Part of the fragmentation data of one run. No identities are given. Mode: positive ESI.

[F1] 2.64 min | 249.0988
(115.0540 | 53) / (116.0595 | 58) / (128.0616 | 57) / (159.0771 | 57) / (160.0803 | 35) / (161.0936 | 41) / (187.0723 | 100) / (204.0736 | 53) / (205.0831 | 42) / (231.1032 | 44)

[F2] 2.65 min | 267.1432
(115.0525 | 8) / (116.0592 | 7) / (128.0599 | 12) / (144.0538 | 9) / (187.0708 | 9) / (219.0992 | 6) / (231.0974 | 6) / (249.1101 | 100) / (250.1129 | 19) / (265.1376 | 7)

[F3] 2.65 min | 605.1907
(163.0740 | 37) / (204.0739 | 38) / (220.1020 | 47) / (249.1099 | 39) / (265.1389 | 51) / (267.1550 | 99) / (365.1353 | 100) / (443.2205 | 38) / (602.2049 | 86) / (602.7161 | 63)

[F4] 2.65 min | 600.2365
(159.0770 | 7) / (187.0734 | 10) / (204.0764 | 6) / (231.1004 | 11) / (249.1097 | 100) / (250.1149 | 13) / (251.1226 | 15) / (267.1204 | 44) / (268.1227 | 5) / (443.2396 | 7)

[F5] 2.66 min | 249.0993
(115.0525 | 100) / (128.0614 | 54) / (129.0666 | 50) / (141.0672 | 43) / (159.0778 | 64) / (171.0768 | 47) / (187.0737 | 73) / (216.0768 | 48) / (219.1002 | 45) / (231.0970 | 65)

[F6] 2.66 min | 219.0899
(128.0599 | 39) / (131.0471 | 40) / (141.0698 | 32) / (157.0628 | 25) / (159.0797 | 27) / (173.0562 | 23) / (189.0884 | 100) / (191.1058 | 34) / (201.0909 | 55) / (217.1065 | 27)

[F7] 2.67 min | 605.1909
(189.0463 | 25) / (249.1115 | 37) / (250.1175 | 26) / (295.1003 | 30) / (359.0019 | 23) / (365.1325 | 100) / (410.1345 | 22) / (479.0555 | 24) / (523.6411 | 22) / (593.6281 | 22)

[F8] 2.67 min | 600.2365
(135.0821 | 9) / (159.0793 | 17) / (160.0970 | 9) / (190.1020 | 8) / (249.1103 | 100) / (250.1119 | 31) / (267.1206 | 61) / (282.1686 | 14) / (323.1437 | 11) / (365.1338 | 12)

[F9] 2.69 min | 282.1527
(102.0473 | 59) / (111.0798 | 63) / (131.0436 | 100) / (141.0931 | 59) / (177.0484 | 100) / (181.0923 | 66) / (227.1152 | 61) / (229.1662 | 61) / (238.1524 | 59) / (263.0882 | 88)

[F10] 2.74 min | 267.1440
(123.0754 | 41) / (129.0553 | 25) / (132.9647 | 23) / (159.0999 | 23) / (162.0627 | 28) / (189.1038 | 29) / (193.0834 | 25) / (207.1006 | 25) / (265.1036 | 68) / (265.1359 | 100)

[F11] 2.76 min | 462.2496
(103.0201 | 18) / (145.0661 | 10) / (147.0462 | 61) / (191.0707 | 31) / (235.0977 | 16) / (279.1263 | 19) / (367.1794 | 9) / (409.2228 | 100) / (410.2220 | 32) / (411.2190 | 10)

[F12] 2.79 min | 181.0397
(95.0114 | 33) / (108.0206 | 34) / (123.0039 | 62) / (125.0574 | 45) / (137.0930 | 28) / (138.0293 | 30) / (141.9558 | 26) / (153.0520 | 100) / (171.0631 | 26) / (179.0647 | 30)

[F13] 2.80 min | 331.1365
(105.0327 | 15) / (106.0358 | 9) / (149.0585 | 100) / (150.0596 | 13) / (151.0754 | 11) / (169.0591 | 8) / (223.0724 | 10) / (285.1070 | 12) / (287.1267 | 13) / (288.1304 | 8)

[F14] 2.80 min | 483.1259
(140.0441 | 8) / (153.0533 | 6) / (181.0467 | 100) / (182.0511 | 10) / (199.0570 | 8) / (231.0644 | 18) / (232.0686 | 6) / (250.0759 | 6) / (325.0855 | 10) / (343.1004 | 15)

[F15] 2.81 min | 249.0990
(115.0530 | 54) / (128.0596 | 42) / (129.0657 | 40) / (141.0677 | 94) / (143.0838 | 42) / (144.0554 | 43) / (157.0629 | 46) / (187.0714 | 100) / (189.0881 | 59) / (204.0759 | 72)

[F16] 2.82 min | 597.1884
(167.0696 | 21) / (187.0736 | 19) / (219.0998 | 15) / (249.1090 | 100) / (263.0869 | 14) / (267.1198 | 29) / (281.1006 | 12) / (337.0990 | 13) / (417.1555 | 30) / (435.1621 | 44)

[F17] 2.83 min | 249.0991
(115.0541 | 38) / (116.0607 | 69) / (133.0625 | 42) / (141.0708 | 51) / (159.0793 | 100) / (187.0717 | 76) / (189.0860 | 64) / (199.0687 | 42) / (219.1026 | 38) / (231.0990 | 45)

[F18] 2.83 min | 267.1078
(103.0519 | 11) / (115.0538 | 12) / (128.0625 | 12) / (141.0696 | 15) / (145.0614 | 9) / (159.0737 | 12) / (193.0818 | 10) / (249.1094 | 100) / (250.1131 | 23) / (265.1368 | 31)

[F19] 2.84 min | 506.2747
(147.0450 | 47) / (148.0477 | 12) / (189.0931 | 13) / (191.0710 | 24) / (235.0975 | 22) / (279.1220 | 14) / (323.1526 | 10) / (411.2005 | 13) / (453.2497 | 100) / (454.2510 | 22)

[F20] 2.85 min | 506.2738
(103.0212 | 21) / (121.0633 | 13) / (145.0656 | 20) / (147.0464 | 52) / (189.0915 | 17) / (191.0700 | 41) / (235.0989 | 24) / (411.2047 | 22) / (453.2488 | 100) / (454.2527 | 30)

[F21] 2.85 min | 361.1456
(97.0273 | 4) / (105.0317 | 34) / (125.0240 | 5) / (137.0564 | 6) / (149.0570 | 4) / (163.0731 | 100) / (164.0757 | 13) / (189.0914 | 4) / (255.1039 | 5) / (310.0601 | 4)

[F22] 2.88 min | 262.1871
(127.1092 | 5) / (147.0318 | 6) / (154.0733 | 10) / (182.1038 | 100) / (183.1044 | 7) / (209.1500 | 9) / (217.0484 | 7) / (227.1622 | 16) / (228.1644 | 9) / (235.0597 | 12)

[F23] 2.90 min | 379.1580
(128.9965 | 9) / (132.9571 | 8) / (137.0581 | 14) / (182.1040 | 11) / (217.0494 | 29) / (234.0663 | 8) / (235.0597 | 100) / (236.0679 | 12) / (301.0937 | 12) / (334.1396 | 11)

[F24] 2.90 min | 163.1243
(89.0610 | 6) / (100.9908 | 7) / (101.0946 | 18) / (105.0319 | 31) / (106.0356 | 18) / (107.0690 | 100) / (108.0711 | 12) / (115.0726 | 10) / (119.0505 | 6) / (151.0638 | 6)

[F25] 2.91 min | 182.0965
(107.0686 | 13) / (154.0739 | 4) / (163.1313 | 100) / (164.1349 | 9)

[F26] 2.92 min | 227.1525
(109.0987 | 67) / (123.0785 | 45) / (125.0941 | 25) / (127.1094 | 59) / (149.1304 | 29) / (151.1100 | 67) / (167.1408 | 30) / (169.1203 | 31) / (191.1408 | 46) / (209.1523 | 100)

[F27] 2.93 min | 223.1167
(105.0312 | 54) / (107.0676 | 50) / (121.0655 | 36) / (131.0402 | 47) / (163.1315 | 94) / (170.0659 | 44) / (185.0493 | 36) / (205.1172 | 36) / (213.1061 | 37) / (214.1218 | 100)

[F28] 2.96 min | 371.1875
(133.0996 | 82) / (134.1025 | 8) / (135.0763 | 9) / (137.0942 | 39) / (149.1295 | 15) / (173.1287 | 12) / (191.1407 | 100) / (192.1439 | 9) / (209.1517 | 27) / (210.1552 | 8)

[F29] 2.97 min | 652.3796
(189.0545 | 6) / (217.1214 | 7) / (309.0840 | 6) / (335.1703 | 6) / (337.1022 | 100) / (338.1047 | 32) / (339.1087 | 7) / (351.1719 | 7) / (416.2652 | 6) / (635.3801 | 12)

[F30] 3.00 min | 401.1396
(167.0681 | 79) / (205.0839 | 43) / (217.0828 | 91) / (221.0588 | 36) / (247.0943 | 36) / (330.1100 | 40) / (331.1161 | 89) / (339.1199 | 33) / (351.1218 | 73) / (383.1472 | 100)

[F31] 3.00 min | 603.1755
(265.1039 | 71) / (366.1274 | 47) / (441.1582 | 43) / (519.1720 | 50) / (519.6705 | 92) / (520.1655 | 57) / (599.2957 | 58) / (600.1903 | 100) / (600.6967 | 55) / (601.1948 | 68)

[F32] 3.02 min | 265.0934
(115.0521 | 24) / (145.0623 | 17) / (173.0575 | 64) / (190.0610 | 34) / (203.0663 | 17) / (205.0836 | 100) / (206.0854 | 16) / (209.1148 | 19) / (217.0828 | 28) / (263.1249 | 16)

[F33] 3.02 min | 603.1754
(209.0465 | 62) / (227.0552 | 40) / (245.0665 | 77) / (246.0708 | 14) / (263.0773 | 23) / (265.1002 | 21) / (365.1389 | 35) / (401.1620 | 16) / (413.1831 | 15) / (415.1610 | 100)

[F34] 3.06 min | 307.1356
(103.0398 | 60) / (123.0754 | 56) / (201.1132 | 100) / (257.0350 | 58) / (263.0785 | 100) / (289.1385 | 81) / (295.0798 | 58) / (298.9998 | 63) / (305.1392 | 100) / (305.2477 | 63)

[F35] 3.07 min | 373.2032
(107.0843 | 7) / (109.1005 | 18) / (119.0836 | 7) / (135.1133 | 12) / (175.1475 | 16) / (193.1561 | 36) / (194.1603 | 9) / (211.1670 | 100) / (212.1699 | 16) / (221.0775 | 7)

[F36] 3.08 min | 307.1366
(161.0644 | 42) / (165.0910 | 48) / (173.0240 | 38) / (181.0494 | 40) / (211.0937 | 38) / (229.0728 | 42) / (236.0735 | 38) / (240.0029 | 40) / (279.2231 | 42) / (305.1302 | 100)

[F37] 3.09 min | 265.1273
(168.0727 | 51) / (174.0585 | 67) / (189.1238 | 61) / (191.1071 | 72) / (207.1389 | 57) / (209.1148 | 64) / (229.1380 | 80) / (249.1111 | 87) / (249.1460 | 100) / (263.1208 | 59)

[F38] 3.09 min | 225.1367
(93.0695 | 9) / (109.0627 | 8) / (127.0719 | 13) / (133.0998 | 9) / (136.0805 | 12) / (137.0919 | 20) / (141.0552 | 10) / (183.1312 | 12) / (185.1123 | 9) / (207.1360 | 100)

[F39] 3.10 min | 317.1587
(103.0539 | 10) / (105.0333 | 17) / (107.0471 | 26) / (133.0620 | 17) / (149.0584 | 100) / (150.0587 | 43) / (151.0647 | 13) / (177.0841 | 11) / (220.1020 | 14) / (245.0807 | 10)

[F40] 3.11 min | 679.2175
(147.0418 | 8) / (307.1453 | 6) / (335.1810 | 8) / (337.1033 | 59) / (338.1080 | 18) / (365.1323 | 100) / (366.1374 | 22) / (367.1410 | 5) / (367.1794 | 8) / (629.3523 | 9)

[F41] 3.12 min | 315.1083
(105.0316 | 23) / (107.0415 | 5) / (149.0578 | 100) / (150.0627 | 8) / (163.0740 | 8) / (177.0889 | 8) / (212.0827 | 5) / (227.1631 | 4) / (237.1181 | 5) / (313.1572 | 12)

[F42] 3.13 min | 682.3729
(95.0264 | 6) / (181.0509 | 9) / (307.1400 | 6) / (337.1020 | 47) / (338.1046 | 21) / (365.1324 | 100) / (366.1372 | 30) / (367.1416 | 11) / (367.2075 | 7) / (629.3582 | 12)

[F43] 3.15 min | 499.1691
(107.0490 | 38) / (108.0476 | 21) / (119.0829 | 21) / (139.0388 | 23) / (229.0497 | 23) / (267.0986 | 25) / (317.1590 | 24) / (337.1026 | 100) / (496.1870 | 29) / (496.6820 | 48)

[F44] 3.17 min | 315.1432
(105.0321 | 46) / (107.0477 | 60) / (108.0497 | 9) / (133.0624 | 45) / (134.0689 | 9) / (149.0569 | 100) / (150.0620 | 16) / (177.0891 | 18) / (295.1242 | 10) / (313.1632 | 11)

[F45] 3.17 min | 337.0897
(145.0668 | 12) / (151.0588 | 12) / (168.0881 | 13) / (205.0825 | 13) / (284.1917 | 12) / (285.1813 | 15) / (317.1648 | 12) / (328.1315 | 13) / (335.1437 | 16) / (335.1794 | 100)

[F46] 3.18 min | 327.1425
(117.0651 | 17) / (133.0651 | 29) / (137.0574 | 100) / (151.0736 | 24) / (163.0721 | 48) / (167.1064 | 17) / (285.2753 | 26) / (295.1321 | 44) / (325.1573 | 29) / (325.1966 | 50)

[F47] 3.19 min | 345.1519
(105.0317 | 39) / (122.0351 | 10) / (137.0568 | 54) / (138.0594 | 10) / (162.0651 | 10) / (163.0734 | 100) / (164.0757 | 7) / (181.0477 | 7) / (259.2069 | 9) / (295.1271 | 11)

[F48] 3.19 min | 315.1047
(105.0328 | 39) / (133.0984 | 8) / (141.0883 | 8) / (149.0585 | 100) / (150.0593 | 12) / (151.1102 | 6) / (177.0907 | 6) / (181.0468 | 13) / (201.1666 | 7) / (313.1594 | 11)

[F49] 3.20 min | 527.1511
(125.0588 | 4) / (153.0526 | 13) / (154.0601 | 4) / (181.0478 | 100) / (182.0514 | 11) / (185.0789 | 17) / (199.0583 | 13) / (325.0908 | 11) / (343.0999 | 21) / (344.1047 | 6)

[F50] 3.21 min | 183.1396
(105.0311 | 5) / (111.0399 | 6) / (137.0254 | 6) / (142.0274 | 9) / (153.0529 | 14) / (155.1053 | 6) / (156.1361 | 100) / (157.1437 | 8) / (172.8985 | 6) / (181.0472 | 43)

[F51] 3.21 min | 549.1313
(153.0569 | 5) / (163.0715 | 5) / (181.0429 | 4) / (207.0586 | 6) / (233.0753 | 13) / (337.1019 | 100) / (337.1953 | 7) / (338.1064 | 24) / (339.1054 | 11) / (445.1497 | 5)

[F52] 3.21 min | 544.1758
(125.0582 | 7) / (181.0474 | 100) / (185.0787 | 19) / (199.0580 | 22) / (233.0793 | 11) / (325.0924 | 7) / (337.1027 | 70) / (338.1053 | 12) / (343.0999 | 45) / (344.1010 | 7)

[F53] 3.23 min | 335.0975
(105.0311 | 14) / (149.0584 | 39) / (150.0627 | 26) / (160.9912 | 13) / (178.9932 | 19) / (185.1249 | 14) / (230.0674 | 100) / (231.0689 | 19) / (316.1284 | 18) / (333.1696 | 13)

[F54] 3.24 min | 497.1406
(125.0582 | 9) / (151.0375 | 100) / (152.0403 | 7) / (153.0516 | 5) / (154.0622 | 7) / (169.0470 | 25) / (185.0791 | 25) / (295.0784 | 18) / (313.0901 | 31) / (337.1003 | 5)

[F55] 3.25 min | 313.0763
(105.0312 | 39) / (109.0274 | 12) / (137.0556 | 11) / (149.0579 | 100) / (150.0623 | 11) / (151.0369 | 12) / (177.0849 | 7) / (245.0464 | 9) / (279.1348 | 9) / (295.0785 | 28)

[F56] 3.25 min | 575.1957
(132.1131 | 7) / (233.0721 | 18) / (239.1442 | 9) / (291.1787 | 7) / (337.0978 | 11) / (365.1343 | 100) / (366.1329 | 20) / (393.1960 | 7) / (459.7969 | 7) / (568.2508 | 7)

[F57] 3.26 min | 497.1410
(123.0431 | 9) / (125.0577 | 10) / (151.0376 | 100) / (169.0470 | 28) / (170.0524 | 12) / (185.0779 | 36) / (253.0697 | 10) / (295.0783 | 16) / (313.0880 | 35) / (337.1015 | 13)

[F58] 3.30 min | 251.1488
(97.1017 | 70) / (133.0861 | 68) / (151.1419 | 73) / (157.1074 | 89) / (163.0486 | 65) / (196.9284 | 68) / (198.0124 | 65) / (209.1541 | 81) / (226.0586 | 65) / (229.0728 | 100)

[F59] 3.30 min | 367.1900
(251.1235 | 9) / (309.1642 | 4) / (365.1334 | 100) / (365.1846 | 4) / (365.2271 | 4)

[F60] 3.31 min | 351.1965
(116.0777 | 33) / (167.0690 | 36) / (181.1296 | 33) / (220.0961 | 33) / (253.0375 | 34) / (293.1407 | 41) / (309.1048 | 34) / (333.2036 | 75) / (349.1595 | 55) / (349.1992 | 100)

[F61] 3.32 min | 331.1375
(105.0321 | 35) / (137.0572 | 19) / (149.0580 | 100) / (150.0616 | 26) / (151.0736 | 13) / (165.0708 | 11) / (189.0905 | 11) / (197.0562 | 10) / (255.0982 | 17) / (287.1267 | 14)

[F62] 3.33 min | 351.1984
(93.0656 | 47) / (143.0456 | 53) / (145.0476 | 47) / (181.0425 | 44) / (244.1105 | 44) / (257.1177 | 42) / (268.1329 | 46) / (333.2054 | 58) / (334.2389 | 46) / (349.1969 | 100)

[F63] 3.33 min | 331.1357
(105.0313 | 28) / (128.0587 | 8) / (131.0458 | 8) / (149.0574 | 100) / (150.0618 | 13) / (207.1025 | 8) / (213.1091 | 11) / (255.1002 | 10) / (277.1780 | 13) / (297.1734 | 8)

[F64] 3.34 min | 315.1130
(105.0321 | 35) / (111.0419 | 6) / (148.8264 | 6) / (149.0577 | 100) / (149.0825 | 8) / (150.0619 | 18) / (177.0936 | 12) / (253.0912 | 6) / (279.1410 | 11) / (313.1584 | 13)

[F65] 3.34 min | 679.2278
(315.1215 | 7) / (335.1797 | 8) / (337.1021 | 42) / (338.1031 | 6) / (365.1340 | 100) / (365.1885 | 7) / (366.1326 | 26) / (518.9335 | 5) / (525.1932 | 5) / (677.3596 | 5)

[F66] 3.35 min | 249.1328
(105.0317 | 100) / (157.0500 | 56) / (161.0770 | 62) / (172.0055 | 56) / (175.0698 | 56) / (191.0654 | 76) / (225.1061 | 60) / (231.1054 | 60) / (232.0771 | 78) / (240.0675 | 58)

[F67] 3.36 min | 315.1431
(105.0322 | 45) / (107.0468 | 9) / (128.0615 | 11) / (149.0578 | 100) / (150.0621 | 15) / (177.0892 | 17) / (211.0730 | 37) / (279.1362 | 58) / (280.1359 | 8) / (297.1440 | 12)

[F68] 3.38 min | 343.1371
(105.0310 | 31) / (105.0718 | 4) / (106.0366 | 8) / (163.0734 | 100) / (164.0760 | 12) / (165.0756 | 4) / (211.1340 | 5) / (254.0885 | 4) / (271.2019 | 4) / (341.2069 | 4)

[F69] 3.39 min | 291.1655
(101.0585 | 11) / (105.0311 | 5) / (111.0423 | 17) / (129.0522 | 26) / (137.0952 | 5) / (183.0985 | 16) / (201.1098 | 100) / (202.1128 | 25) / (273.1667 | 41) / (289.1373 | 5)

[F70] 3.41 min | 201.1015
(101.0582 | 47) / (111.0431 | 100) / (112.0440 | 10) / (119.0841 | 6) / (129.0532 | 72) / (130.0560 | 14) / (141.1095 | 9) / (147.0630 | 7) / (165.0854 | 7) / (183.0990 | 26)

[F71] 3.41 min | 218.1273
(101.0580 | 8) / (111.0422 | 12) / (129.0527 | 13) / (147.0514 | 4) / (155.1037 | 5) / (183.0988 | 7) / (201.1097 | 100) / (202.1128 | 11) / (203.1161 | 4) / (209.0678 | 3)

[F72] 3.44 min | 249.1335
(132.0424 | 93) / (143.1123 | 83) / (145.0980 | 79) / (157.0477 | 83) / (191.0059 | 93) / (195.2081 | 90) / (208.0717 | 100) / (211.0736 | 83) / (227.1093 | 83) / (247.1338 | 86)

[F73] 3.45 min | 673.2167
(125.0589 | 6) / (137.0575 | 11) / (151.0368 | 100) / (152.0412 | 7) / (169.0479 | 12) / (181.0461 | 9) / (182.0505 | 6) / (313.0891 | 35) / (314.0903 | 7) / (327.1590 | 9)

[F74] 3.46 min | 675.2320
(137.0600 | 16) / (151.0373 | 100) / (152.0402 | 20) / (169.0463 | 21) / (295.0778 | 15) / (313.0880 | 94) / (314.0950 | 20) / (335.1836 | 18) / (337.1037 | 61) / (365.1346 | 92)

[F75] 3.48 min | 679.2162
(93.0714 | 5) / (181.0461 | 8) / (182.0567 | 5) / (317.1790 | 5) / (337.1034 | 52) / (338.1020 | 21) / (365.1330 | 100) / (366.1357 | 22) / (395.2337 | 5) / (501.0468 | 6)

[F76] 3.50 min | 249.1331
(121.0523 | 38) / (135.1260 | 40) / (193.1109 | 40) / (211.0871 | 45) / (218.1039 | 40) / (229.0729 | 48) / (229.0939 | 45) / (230.1062 | 45) / (233.1866 | 48) / (247.0791 | 100)

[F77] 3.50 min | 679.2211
(335.1863 | 6) / (337.1016 | 61) / (338.1088 | 21) / (339.1003 | 6) / (365.1333 | 100) / (366.1362 | 32) / (367.1374 | 8) / (465.7678 | 6) / (500.1705 | 6) / (667.7311 | 5)

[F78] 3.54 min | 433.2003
(107.0470 | 30) / (131.0457 | 19) / (173.0924 | 12) / (187.1095 | 17) / (307.1674 | 100) / (308.1689 | 23) / (349.1762 | 24) / (350.1825 | 11) / (361.1763 | 24) / (362.1796 | 13)

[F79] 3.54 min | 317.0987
(98.9744 | 10) / (105.0312 | 22) / (106.0346 | 11) / (107.0490 | 11) / (149.0586 | 100) / (150.0601 | 23) / (158.9941 | 9) / (177.0864 | 8) / (194.0437 | 13) / (291.0357 | 9)

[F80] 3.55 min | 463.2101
(107.0478 | 64) / (145.0625 | 24) / (147.0762 | 24) / (173.0570 | 31) / (187.1076 | 24) / (283.1674 | 57) / (307.1690 | 100) / (308.1670 | 33) / (349.1784 | 62) / (409.1993 | 29)

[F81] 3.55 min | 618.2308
(107.0451 | 74) / (150.0684 | 74) / (285.1680 | 80) / (289.1570 | 74) / (319.0568 | 91) / (365.1284 | 100) / (463.1455 | 89) / (466.1154 | 97) / (510.7640 | 74) / (614.7656 | 97)

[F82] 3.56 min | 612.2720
(107.0481 | 34) / (133.0473 | 21) / (150.0726 | 12) / (283.1654 | 100) / (284.1685 | 19) / (295.1008 | 12) / (301.1738 | 17) / (307.1657 | 43) / (349.1767 | 16) / (361.1720 | 17)

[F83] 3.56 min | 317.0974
(105.0328 | 33) / (149.0574 | 100) / (150.0634 | 20) / (177.0878 | 19) / (183.0639 | 8) / (196.0922 | 7) / (267.1994 | 7) / (283.1469 | 7) / (301.1279 | 8) / (315.1756 | 8)

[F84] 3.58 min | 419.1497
(145.0629 | 31) / (167.0676 | 29) / (205.0834 | 100) / (217.0835 | 39) / (235.0941 | 37) / (265.1040 | 31) / (266.1055 | 22) / (330.1068 | 22) / (383.1473 | 22) / (401.1561 | 21)

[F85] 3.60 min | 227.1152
(111.0483 | 17) / (121.0992 | 16) / (135.1143 | 78) / (136.1184 | 24) / (149.0580 | 31) / (163.1100 | 75) / (181.1209 | 47) / (196.1090 | 15) / (209.0765 | 15) / (209.1153 | 100)

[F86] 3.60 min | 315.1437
(105.0330 | 25) / (107.0468 | 29) / (121.0598 | 7) / (133.0630 | 15) / (149.0581 | 100) / (150.0592 | 12) / (177.0902 | 11) / (231.0934 | 5) / (267.1377 | 5) / (313.1580 | 9)

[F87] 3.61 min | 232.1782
(105.0331 | 15) / (106.0850 | 100) / (107.0885 | 8) / (125.0973 | 5) / (127.1099 | 9) / (160.9902 | 7) / (171.1371 | 54) / (172.1378 | 10) / (197.0065 | 8) / (214.1778 | 16)

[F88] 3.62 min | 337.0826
(148.0876 | 42) / (149.0569 | 42) / (151.0593 | 49) / (177.0907 | 43) / (218.1567 | 43) / (236.0674 | 43) / (245.0434 | 51) / (274.0612 | 57) / (319.1010 | 42) / (335.1781 | 100)

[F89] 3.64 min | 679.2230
(115.0775 | 4) / (131.0875 | 4) / (163.0774 | 4) / (337.1013 | 44) / (338.1056 | 14) / (339.1028 | 5) / (339.1750 | 4) / (365.1322 | 100) / (366.1336 | 21) / (679.2248 | 8)

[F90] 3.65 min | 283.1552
(107.0481 | 100) / (108.0501 | 13) / (147.0771 | 19) / (163.1121 | 9) / (171.1436 | 10) / (189.1264 | 33) / (190.1267 | 14) / (227.1271 | 10) / (244.0827 | 9) / (281.1334 | 13)

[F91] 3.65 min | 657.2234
(107.0481 | 22) / (133.0614 | 19) / (181.0473 | 100) / (182.0534 | 15) / (315.1575 | 13) / (321.1459 | 12) / (338.1046 | 16) / (343.0992 | 49) / (363.1551 | 13) / (365.1418 | 14)

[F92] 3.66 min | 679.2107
(181.0468 | 4) / (198.1048 | 4) / (254.1488 | 5) / (337.1028 | 39) / (338.1053 | 9) / (365.1338 | 100) / (366.1353 | 23) / (396.2344 | 4) / (426.2502 | 4) / (470.4608 | 5)

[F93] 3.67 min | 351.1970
(107.0477 | 14) / (155.0558 | 16) / (159.0773 | 15) / (207.0605 | 15) / (221.1120 | 16) / (233.1076 | 15) / (233.1501 | 21) / (237.0643 | 15) / (283.0668 | 15) / (349.1940 | 100)

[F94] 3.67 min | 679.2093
(302.2158 | 6) / (335.1801 | 9) / (337.1024 | 68) / (338.1050 | 14) / (339.1024 | 6) / (365.1333 | 100) / (366.1364 | 29) / (367.1416 | 15) / (497.2801 | 6) / (501.1581 | 6)

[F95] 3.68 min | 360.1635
(105.0318 | 48) / (106.0340 | 7) / (159.1124 | 5) / (163.0731 | 100) / (164.0775 | 16) / (167.0690 | 5) / (231.1020 | 5) / (270.1096 | 5) / (271.1332 | 5) / (299.1888 | 5)

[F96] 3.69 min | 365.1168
(117.0028 | 10) / (163.0776 | 12) / (185.0520 | 9) / (195.0964 | 100) / (201.0934 | 9) / (225.1002 | 9) / (267.1515 | 22) / (277.1060 | 10) / (363.1776 | 23) / (363.2144 | 16)

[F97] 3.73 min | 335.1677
(106.0347 | 51) / (106.0728 | 34) / (143.0908 | 65) / (149.0564 | 67) / (150.0624 | 74) / (181.0815 | 30) / (199.0433 | 32) / (207.9912 | 30) / (333.1676 | 100) / (333.2002 | 30)

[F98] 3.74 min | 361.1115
(105.0320 | 22) / (106.0345 | 10) / (160.9937 | 7) / (163.0733 | 100) / (164.0772 | 19) / (167.0664 | 4) / (205.0484 | 4) / (232.0736 | 4) / (252.1338 | 4) / (357.1245 | 4)

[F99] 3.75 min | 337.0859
(95.0962 | 9) / (126.0955 | 10) / (149.0642 | 9) / (209.1052 | 8) / (239.1012 | 8) / (240.1414 | 8) / (269.1203 | 8) / (277.1770 | 10) / (335.1811 | 100) / (335.2561 | 8)

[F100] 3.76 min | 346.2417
(105.0316 | 24) / (163.0736 | 45) / (164.0755 | 34) / (193.1587 | 20) / (211.1676 | 44) / (275.1991 | 19) / (293.2072 | 62) / (294.2135 | 18) / (311.2191 | 100) / (312.2218 | 27)

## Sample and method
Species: Homo sapiens
Mass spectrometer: maXis
Material: skin swab
Dataset: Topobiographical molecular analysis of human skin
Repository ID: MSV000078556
